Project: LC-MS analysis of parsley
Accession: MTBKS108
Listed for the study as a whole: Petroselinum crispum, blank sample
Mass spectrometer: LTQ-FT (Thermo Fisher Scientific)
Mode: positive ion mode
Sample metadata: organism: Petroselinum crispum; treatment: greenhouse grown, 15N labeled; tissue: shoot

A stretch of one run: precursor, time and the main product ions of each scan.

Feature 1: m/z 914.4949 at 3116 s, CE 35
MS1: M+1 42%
274.213 | 19
302.173 | 18
326.171 | 14
367.339 | 13
385.269 | 39
402.094 | 23
432.225 | 35
455.477 | 30
609.232 | 14
666.203 | 40
738.646 | 21
746.758 | 16
750.463 | 41
752.279 | 59
765.876 | 36
780.334 | 20
828.078 | 56
838.844 | 18
850.178 | 17
873.292 | 16
896.407 | 100
897.597 | 55

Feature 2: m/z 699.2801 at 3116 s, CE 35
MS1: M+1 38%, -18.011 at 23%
681.126 | 100

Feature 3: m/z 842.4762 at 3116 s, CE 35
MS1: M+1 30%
276.995 | 10
295.047 | 8
321.220 | 9
323.058 | 25
365.121 | 42
367.174 | 17
384.981 | 15
409.024 | 86
411.087 | 16
452.936 | 100
467.041 | 9
469.194 | 9
473.380 | 6
497.027 | 100
540.704 | 21
541.358 | 50
555.293 | 6
585.197 | 64
680.169 | 9
767.356 | 7
810.224 | 12
824.245 | 63

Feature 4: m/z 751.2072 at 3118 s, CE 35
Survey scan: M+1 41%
271.057 | 59
433.054 | 6
503.185 | 4
519.174 | 100

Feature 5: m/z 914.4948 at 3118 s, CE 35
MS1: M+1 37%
271.972 | 8
295.166 | 10
432.845 | 12
500.582 | 5
532.310 | 19
576.598 | 12
604.573 | 10
613.972 | 6
665.056 | 11
666.106 | 22
708.073 | 19
750.626 | 10
784.224 | 8
788.332 | 15
815.530 | 5
837.540 | 100
852.889 | 23
870.863 | 4
873.348 | 29
882.449 | 14
896.543 | 17
897.560 | 24

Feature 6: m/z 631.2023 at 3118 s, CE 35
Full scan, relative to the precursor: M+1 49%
271.152 | 6
291.108 | 34
323.218 | 100
335.221 | 5
347.232 | 7
365.157 | 35
389.068 | 16
449.085 | 6
485.100 | 5
517.023 | 4
535.199 | 15
545.474 | 10
553.212 | 36
570.517 | 8
571.251 | 53
586.499 | 5
587.351 | 33
595.095 | 7
603.313 | 11
613.054 | 39

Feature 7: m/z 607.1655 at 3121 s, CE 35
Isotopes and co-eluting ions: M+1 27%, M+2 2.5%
271.063 | 100
475.104 | 70

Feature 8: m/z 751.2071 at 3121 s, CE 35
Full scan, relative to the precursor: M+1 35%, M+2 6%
271.047 | 78
272.101 | 39
433.181 | 7
434.180 | 6
503.188 | 6
504.185 | 6
519.094 | 98
520.187 | 100
734.188 | 4

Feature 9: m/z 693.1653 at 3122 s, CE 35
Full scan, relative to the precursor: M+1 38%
271.051 | 100
519.095 | 32
607.068 | 15

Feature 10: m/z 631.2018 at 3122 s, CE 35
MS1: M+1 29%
291.060 | 27
323.206 | 100
333.222 | 6
335.123 | 4
365.031 | 28
377.164 | 4
389.056 | 7
431.309 | 7
449.242 | 4
517.186 | 4
535.222 | 19
553.112 | 33
571.134 | 68
587.178 | 24
595.041 | 10
613.162 | 22

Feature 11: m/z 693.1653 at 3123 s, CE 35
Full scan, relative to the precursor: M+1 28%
271.077 | 100
519.130 | 36
607.112 | 16

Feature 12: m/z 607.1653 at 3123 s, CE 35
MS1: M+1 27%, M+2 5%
271.104 | 90
272.058 | 100
475.314 | 43
476.105 | 92

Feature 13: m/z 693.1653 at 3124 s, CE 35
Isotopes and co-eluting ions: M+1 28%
271.082 | 100
272.127 | 12
519.099 | 34
520.143 | 6
607.073 | 14

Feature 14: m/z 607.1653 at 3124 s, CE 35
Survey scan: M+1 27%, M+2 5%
271.029 | 79
272.037 | 62
273.143 | 62
475.115 | 22
476.257 | 37
477.097 | 100
591.189 | 21

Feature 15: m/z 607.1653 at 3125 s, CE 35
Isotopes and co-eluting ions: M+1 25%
271.092 | 82
272.051 | 84
404.174 | 4
475.089 | 23
476.193 | 100

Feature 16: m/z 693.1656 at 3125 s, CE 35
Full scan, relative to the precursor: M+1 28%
271.101 | 100
272.070 | 7
519.060 | 34
520.076 | 5
607.053 | 14

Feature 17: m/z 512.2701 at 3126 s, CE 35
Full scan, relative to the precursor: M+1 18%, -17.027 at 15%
157.092 | 7
159.000 | 5
162.989 | 20
283.305 | 9
301.014 | 6
315.001 | 15
318.145 | 6
320.238 | 15
320.948 | 100
333.179 | 6
338.952 | 48
382.333 | 5
402.138 | 5
472.125 | 5
480.260 | 15
482.813 | 10
494.361 | 40
495.368 | 12
496.282 | 18
498.176 | 4

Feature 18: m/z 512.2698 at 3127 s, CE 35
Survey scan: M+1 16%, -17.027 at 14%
157.086 | 9
235.186 | 7
302.734 | 7
318.860 | 9
320.012 | 14
320.784 | 100
338.133 | 14
338.950 | 65
469.228 | 6
477.795 | 4
484.338 | 4
494.214 | 38
495.124 | 16

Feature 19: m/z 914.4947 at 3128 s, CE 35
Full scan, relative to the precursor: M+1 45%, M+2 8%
287.192 | 26
433.105 | 13
476.164 | 28
491.229 | 21
519.145 | 35
577.661 | 14
609.340 | 34
622.716 | 12
649.156 | 23
665.069 | 12
666.960 | 15
723.438 | 20
731.555 | 14
739.512 | 22
747.685 | 11
753.238 | 35
764.956 | 16
829.517 | 12
865.074 | 25
870.837 | 85
871.440 | 100
897.443 | 98

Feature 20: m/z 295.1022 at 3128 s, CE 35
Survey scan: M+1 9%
96.871 | 5
114.906 | 18
132.996 | 12
134.899 | 5
137.137 | 9
145.023 | 25
163.097 | 7
190.791 | 5
195.096 | 7
225.236 | 6
231.139 | 6
235.105 | 12
237.253 | 10
238.990 | 6
241.037 | 18
249.134 | 44
259.004 | 33
263.259 | 6
267.068 | 95
275.153 | 5
277.052 | 100
280.175 | 5

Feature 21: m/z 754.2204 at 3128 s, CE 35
271.093 | 47
272.112 | 61
273.034 | 37
274.046 | 13
435.043 | 6
506.136 | 7
519.093 | 12
520.114 | 58
521.140 | 76
522.149 | 100
591.526 | 5
668.197 | 5
736.006 | 6

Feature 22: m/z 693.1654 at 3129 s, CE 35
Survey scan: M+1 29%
271.069 | 100
272.070 | 67
273.012 | 59
315.102 | 8
477.113 | 4
503.180 | 4
519.092 | 14
520.078 | 21
521.209 | 52
563.064 | 4
607.217 | 4
608.236 | 6
609.147 | 25
651.176 | 6
677.347 | 6

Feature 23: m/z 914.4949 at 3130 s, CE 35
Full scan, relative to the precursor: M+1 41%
270.929 | 13
399.156 | 9
419.013 | 11
519.318 | 8
541.026 | 16
586.524 | 9
649.487 | 10
664.134 | 8
665.899 | 8
667.093 | 63
687.273 | 16
709.266 | 8
735.468 | 10
753.262 | 12
775.481 | 9
781.400 | 34
783.192 | 20
785.126 | 11
792.924 | 19
871.340 | 100
883.563 | 7
897.334 | 29

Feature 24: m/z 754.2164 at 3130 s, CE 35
271.070 | 52
272.017 | 44
273.103 | 30
274.180 | 15
434.058 | 4
435.057 | 8
436.225 | 5
503.230 | 4
505.000 | 4
506.191 | 6
519.022 | 15
520.159 | 56
521.101 | 97
522.192 | 100
591.486 | 11
668.156 | 8
736.133 | 6

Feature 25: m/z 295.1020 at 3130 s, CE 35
96.927 | 14
114.986 | 20
132.911 | 14
144.998 | 17
163.047 | 12
174.925 | 6
177.076 | 8
189.086 | 5
192.976 | 5
206.977 | 8
223.029 | 8
235.134 | 14
237.085 | 14
239.223 | 9
241.135 | 10
249.048 | 39
250.078 | 5
253.268 | 9
259.165 | 31
267.075 | 94
277.131 | 100
280.113 | 9

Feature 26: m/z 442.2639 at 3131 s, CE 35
148.074 | 10
255.183 | 5
257.944 | 6
259.034 | 20
292.951 | 38
294.983 | 100
296.371 | 12
303.250 | 7
310.350 | 6
341.101 | 5
356.123 | 13
370.402 | 8
381.301 | 8
382.346 | 8
398.110 | 9
422.823 | 6
424.048 | 66
424.904 | 25
433.330 | 9

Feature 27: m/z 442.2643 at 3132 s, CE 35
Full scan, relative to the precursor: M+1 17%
132.996 | 8
144.852 | 9
162.877 | 7
204.939 | 8
258.796 | 18
261.764 | 4
262.837 | 17
276.917 | 7
294.916 | 100
295.836 | 7
361.073 | 4
367.999 | 6
369.271 | 7
398.405 | 18
415.479 | 5
423.842 | 10
424.470 | 65
425.297 | 9
428.153 | 6
433.217 | 9

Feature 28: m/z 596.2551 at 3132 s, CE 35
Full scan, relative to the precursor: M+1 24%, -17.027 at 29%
230.988 | 52
243.297 | 10
248.962 | 44
272.305 | 10
273.122 | 16
281.062 | 10
302.181 | 26
302.981 | 19
320.733 | 9
323.190 | 22
349.309 | 35
366.974 | 59
384.996 | 51
389.027 | 75
406.301 | 15
406.977 | 100
420.143 | 11
424.800 | 63
463.084 | 8
464.048 | 10
560.970 | 10
578.314 | 24

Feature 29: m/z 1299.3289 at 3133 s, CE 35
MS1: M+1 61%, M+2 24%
649.397 | 59
666.403 | 100
919.531 | 51
1003.194 | 51
1028.102 | 95

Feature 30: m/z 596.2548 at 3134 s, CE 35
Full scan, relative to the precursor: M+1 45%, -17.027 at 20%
230.910 | 42
245.096 | 7
248.868 | 48
260.826 | 8
263.176 | 12
273.071 | 8
300.953 | 10
302.133 | 24
320.695 | 6
323.170 | 22
349.106 | 21
367.087 | 50
370.901 | 9
385.048 | 52
388.971 | 66
403.151 | 11
406.821 | 100
420.173 | 8
424.703 | 57
464.267 | 10
543.043 | 10
578.136 | 24

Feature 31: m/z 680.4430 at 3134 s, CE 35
235.195 | 9
264.844 | 8
272.100 | 16
300.987 | 21
322.917 | 18
366.890 | 34
400.011 | 14
411.006 | 18
433.216 | 10
434.037 | 8
436.428 | 8
455.970 | 17
484.440 | 9
542.936 | 9
561.282 | 10
627.051 | 10
630.055 | 10
636.677 | 8
644.185 | 9
648.274 | 30
662.294 | 100
663.192 | 91

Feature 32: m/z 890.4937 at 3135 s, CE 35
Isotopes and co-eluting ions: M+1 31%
270.907 | 44
286.091 | 45
410.056 | 29
434.209 | 76
441.284 | 25
442.893 | 26
488.363 | 54
498.314 | 40
516.277 | 89
548.696 | 32
550.320 | 60
608.679 | 33
682.048 | 56
710.294 | 86
728.491 | 29
750.314 | 32
759.461 | 30
800.012 | 29
854.735 | 26
858.804 | 24
872.217 | 100
873.604 | 47

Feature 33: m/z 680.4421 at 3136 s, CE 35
234.974 | 26
265.083 | 14
271.197 | 8
272.031 | 16
279.098 | 11
301.108 | 15
367.081 | 15
376.130 | 10
410.939 | 21
455.035 | 9
517.397 | 12
526.187 | 8
561.036 | 12
563.508 | 11
586.869 | 7
612.255 | 10
626.433 | 8
630.111 | 17
644.046 | 11
648.235 | 26
662.229 | 80
663.244 | 100

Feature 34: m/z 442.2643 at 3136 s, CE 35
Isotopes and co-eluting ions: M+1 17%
154.115 | 6
205.176 | 60
239.057 | 7
245.260 | 7
259.186 | 13
263.307 | 10
281.069 | 13
296.176 | 25
297.168 | 12
310.997 | 22
355.258 | 10
369.207 | 10
381.084 | 7
383.135 | 10
397.374 | 6
399.261 | 35
407.218 | 8
416.242 | 11
424.251 | 18
425.228 | 100
426.179 | 16
428.284 | 15

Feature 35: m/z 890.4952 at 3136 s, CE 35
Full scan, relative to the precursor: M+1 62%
286.220 | 34
403.044 | 49
432.205 | 27
514.768 | 33
531.506 | 23
532.231 | 44
605.952 | 24
623.952 | 29
657.907 | 29
660.096 | 29
661.595 | 25
670.613 | 26
712.462 | 29
718.504 | 100
728.476 | 96
758.296 | 51
759.488 | 35
800.161 | 61
804.502 | 35
818.267 | 25
872.098 | 91
873.238 | 23

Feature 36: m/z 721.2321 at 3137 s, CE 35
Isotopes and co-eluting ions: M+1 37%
271.019 | 100
433.032 | 47
559.087 | 9

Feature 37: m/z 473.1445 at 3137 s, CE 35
146.847 | 5
199.253 | 5
272.051 | 5
308.979 | 43
311.103 | 10
333.071 | 22
334.155 | 33
335.208 | 19
336.224 | 8
343.042 | 5
353.660 | 8
371.369 | 8
383.772 | 5
405.310 | 10
416.220 | 5
417.393 | 7
429.142 | 53
437.407 | 5
445.310 | 7
455.271 | 100
458.333 | 6
463.725 | 5

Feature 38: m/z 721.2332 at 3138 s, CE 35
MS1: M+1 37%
271.037 | 100
433.054 | 45
559.198 | 9

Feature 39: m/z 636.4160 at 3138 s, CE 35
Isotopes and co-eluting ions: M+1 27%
190.911 | 9
234.898 | 16
265.212 | 11
271.203 | 7
279.052 | 20
297.276 | 7
323.000 | 25
341.205 | 37
367.071 | 29
381.180 | 33
385.224 | 72
411.062 | 6
424.988 | 100
429.232 | 7
442.327 | 7
469.221 | 10
576.340 | 6
592.350 | 9
600.189 | 21
604.278 | 6
618.368 | 82
619.467 | 6

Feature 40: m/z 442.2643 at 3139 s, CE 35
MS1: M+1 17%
147.037 | 13
205.064 | 40
239.125 | 20
258.971 | 17
259.779 | 9
263.994 | 12
276.938 | 17
293.730 | 17
295.319 | 46
296.305 | 12
297.366 | 17
317.084 | 15
323.072 | 10
324.181 | 9
339.405 | 12
352.985 | 15
383.189 | 10
385.240 | 13
398.390 | 8
399.332 | 38
407.140 | 19
425.205 | 100

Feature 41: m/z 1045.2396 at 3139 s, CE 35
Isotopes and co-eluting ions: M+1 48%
433.057 | 14
519.092 | 100
561.200 | 5
597.119 | 23
633.046 | 22
796.536 | 5
819.120 | 7
881.071 | 59
1005.562 | 22
1014.522 | 9
1027.156 | 10

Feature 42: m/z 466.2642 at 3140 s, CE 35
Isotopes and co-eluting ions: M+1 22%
136.968 | 11
205.021 | 5
217.239 | 4
222.976 | 4
258.729 | 48
269.192 | 9
276.901 | 5
287.012 | 7
294.992 | 100
317.033 | 8
318.351 | 10
395.476 | 5
397.670 | 8
404.958 | 4
419.463 | 5
422.284 | 50
439.410 | 6
447.673 | 10
448.897 | 28

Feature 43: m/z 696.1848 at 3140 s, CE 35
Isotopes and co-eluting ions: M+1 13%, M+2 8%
299.145 | 7
315.128 | 100
316.168 | 29
477.114 | 4
563.131 | 38
564.123 | 19
609.037 | 6
610.141 | 4

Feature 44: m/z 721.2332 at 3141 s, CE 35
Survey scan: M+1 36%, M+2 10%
271.050 | 100
272.068 | 24
433.046 | 46
434.070 | 18
559.134 | 10
560.200 | 6

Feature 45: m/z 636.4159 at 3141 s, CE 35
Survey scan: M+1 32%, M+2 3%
190.841 | 10
221.081 | 14
234.782 | 17
239.189 | 19
265.179 | 9
279.046 | 21
322.801 | 37
336.702 | 9
341.189 | 63
366.867 | 38
380.979 | 80
385.203 | 72
398.185 | 8
424.354 | 9
425.136 | 100
442.176 | 9
468.980 | 8
592.306 | 9
600.195 | 12
604.169 | 6
618.226 | 96
626.615 | 7

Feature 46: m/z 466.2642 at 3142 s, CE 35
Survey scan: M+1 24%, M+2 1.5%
137.049 | 9
172.869 | 9
215.236 | 8
241.001 | 10
251.128 | 15
258.193 | 13
258.922 | 51
269.179 | 15
272.001 | 8
276.801 | 8
287.213 | 43
295.036 | 79
317.127 | 19
318.088 | 13
394.941 | 7
404.401 | 6
421.296 | 12
422.165 | 100
423.230 | 7
448.513 | 30
449.278 | 29
457.797 | 20

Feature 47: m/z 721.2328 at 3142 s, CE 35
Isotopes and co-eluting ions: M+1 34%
271.019 | 100
272.060 | 26
433.044 | 49
434.146 | 17
559.162 | 11
560.266 | 7

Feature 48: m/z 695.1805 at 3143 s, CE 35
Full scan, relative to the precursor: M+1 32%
299.100 | 10
300.161 | 7
301.087 | 5
315.109 | 100
316.082 | 81
317.113 | 77
479.120 | 7
521.170 | 5
563.197 | 12
564.306 | 25
565.181 | 69
610.232 | 6
611.076 | 15
653.115 | 5
679.209 | 6

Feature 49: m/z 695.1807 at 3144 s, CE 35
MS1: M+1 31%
299.124 | 8
300.142 | 6
301.111 | 5
315.128 | 100
316.169 | 74
317.123 | 68
479.044 | 5
521.216 | 5
563.142 | 12
564.087 | 24
565.161 | 68
610.219 | 4
611.067 | 15
679.284 | 7

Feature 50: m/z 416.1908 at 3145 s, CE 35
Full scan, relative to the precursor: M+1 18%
132.856 | 33
147.109 | 95
232.055 | 28
249.080 | 19
295.369 | 28
315.064 | 23
325.205 | 22
326.254 | 55
328.178 | 42
352.721 | 26
354.789 | 29
363.056 | 57
365.693 | 51
370.429 | 26
373.102 | 47
381.363 | 21
389.164 | 46
394.876 | 89
398.410 | 73
399.102 | 100
401.286 | 28
407.657 | 100

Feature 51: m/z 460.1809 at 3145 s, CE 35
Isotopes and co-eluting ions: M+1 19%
195.079 | 100
224.995 | 6
266.123 | 14
285.311 | 4
309.080 | 5
347.040 | 5
382.198 | 4
401.419 | 7
407.115 | 5
415.420 | 5
442.325 | 42
446.243 | 6

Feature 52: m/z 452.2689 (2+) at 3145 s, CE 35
175.916 | 9
185.204 | 25
222.282 | 20
245.296 | 18
254.886 | 20
261.405 | 58
273.223 | 26
353.202 | 23
356.319 | 30
366.128 | 11
368.208 | 12
394.360 | 31
395.464 | 37
407.332 | 24
408.075 | 19
416.281 | 9
417.446 | 12
434.343 | 15
435.017 | 14
438.220 | 27
545.394 | 100
637.972 | 12

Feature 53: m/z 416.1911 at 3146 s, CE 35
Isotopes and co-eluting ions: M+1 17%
135.064 | 7
161.092 | 11
173.186 | 8
198.978 | 17
229.050 | 8
234.052 | 11
261.105 | 10
269.108 | 22
275.941 | 25
297.907 | 11
301.117 | 13
323.205 | 10
345.292 | 7
346.985 | 11
365.363 | 8
367.138 | 16
380.355 | 14
385.219 | 11
388.729 | 18
397.956 | 100
399.440 | 18
406.823 | 14

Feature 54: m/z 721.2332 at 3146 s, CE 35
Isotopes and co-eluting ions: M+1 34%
271.011 | 100
272.070 | 73
273.149 | 52
301.071 | 14
433.136 | 25
434.075 | 36
435.103 | 47
549.260 | 6
559.166 | 4
560.432 | 6
561.279 | 15
705.104 | 9

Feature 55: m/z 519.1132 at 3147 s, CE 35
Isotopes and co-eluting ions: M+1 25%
271.073 | 100
433.096 | 20

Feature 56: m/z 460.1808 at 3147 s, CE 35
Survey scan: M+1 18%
195.082 | 100
207.217 | 8
223.175 | 7
231.204 | 10
232.006 | 15
266.247 | 10
270.237 | 14
291.196 | 12
292.910 | 8
321.387 | 7
386.084 | 12
394.476 | 9
395.118 | 11
404.227 | 8
415.056 | 15
416.493 | 10
418.199 | 7
441.530 | 24
442.337 | 35
443.137 | 15
445.246 | 30
446.174 | 7

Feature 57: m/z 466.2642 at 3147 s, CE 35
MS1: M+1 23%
138.132 | 14
147.087 | 10
201.071 | 14
219.178 | 13
259.206 | 10
270.223 | 13
287.040 | 10
288.162 | 35
294.969 | 13
296.186 | 9
317.246 | 26
318.159 | 24
371.120 | 17
379.468 | 18
390.884 | 10
409.274 | 11
421.323 | 12
423.160 | 32
428.451 | 12
449.420 | 100
450.329 | 15
458.199 | 10

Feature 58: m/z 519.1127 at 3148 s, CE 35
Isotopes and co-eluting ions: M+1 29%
271.038 | 100
433.146 | 21
501.143 | 4

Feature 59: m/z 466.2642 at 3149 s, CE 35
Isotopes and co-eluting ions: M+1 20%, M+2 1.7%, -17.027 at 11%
141.864 | 8
191.199 | 19
196.791 | 11
202.996 | 13
223.075 | 10
252.193 | 14
259.920 | 19
288.178 | 41
290.216 | 10
294.943 | 17
298.873 | 9
306.061 | 10
317.204 | 20
317.939 | 14
391.134 | 8
409.033 | 13
420.973 | 18
423.333 | 22
439.697 | 14
449.321 | 100
450.033 | 9
452.080 | 10

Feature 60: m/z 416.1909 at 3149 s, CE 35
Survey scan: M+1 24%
271.085 | 100

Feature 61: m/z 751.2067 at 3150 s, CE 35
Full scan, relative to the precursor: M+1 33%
271.099 | 92
503.113 | 9
519.015 | 100

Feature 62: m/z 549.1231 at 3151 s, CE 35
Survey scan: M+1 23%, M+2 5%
301.089 | 100
463.043 | 5

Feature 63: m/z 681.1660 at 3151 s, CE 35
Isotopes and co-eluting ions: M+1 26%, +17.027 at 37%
286.113 | 11
301.108 | 100
463.087 | 4
549.098 | 46
595.192 | 6
663.270 | 4
